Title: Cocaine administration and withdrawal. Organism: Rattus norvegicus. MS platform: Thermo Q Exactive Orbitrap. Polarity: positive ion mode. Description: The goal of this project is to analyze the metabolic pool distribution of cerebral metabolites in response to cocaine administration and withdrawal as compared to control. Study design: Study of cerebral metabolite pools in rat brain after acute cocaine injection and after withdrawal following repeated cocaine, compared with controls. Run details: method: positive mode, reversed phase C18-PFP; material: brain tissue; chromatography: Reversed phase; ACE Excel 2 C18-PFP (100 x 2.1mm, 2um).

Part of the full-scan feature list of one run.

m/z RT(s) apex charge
671.4 287 2.2e4 -
877.7 287 5.0e4 -
931.0 287 2.9e4 -
894.2 287 2.3e4 -
228.2 288 6.2e4 -
229.2 288 2.3e4 -
338.0 288 3.9e4 -
973.6 288 8.3e4 -
890.1 288 3.7e4 -
184.2 288 2.6e4 -
447.5 288 2.3e4 -
300.3 289 2.4e4 -
989.9 290 6.6e4 -
897.0 290 5.8e4 -
300.0 290 2.6e4 -
993.0 290 8.1e4 1
945.5 290 7.7e4 -
971.7 290 7.6e4 -
879.9 290 7.2e4 -
875.0 290 7.0e4 -
953.1 290 6.8e4 1
901.7 290 6.2e4 -
998.3 290 6.0e4 -
972.3 290 5.9e4 -
818.5 290 5.7e4 -
916.2 290 5.5e4 -
966.1 290 5.2e4 -
899.7 290 5.0e4 -
336.3 290 4.6e4 -
870.1 290 3.0e4 -
950.4 291 9.4e4 -
949.4 291 9.2e4 -
909.3 291 8.4e4 -
955.3 291 7.6e4 -
905.8 291 6.4e4 -
937.5 291 5.7e4 -
900.3 291 5.0e4 -
968.6 291 5.0e4 -
930.2 291 3.9e4 -
960.7 291 3.8e4 -
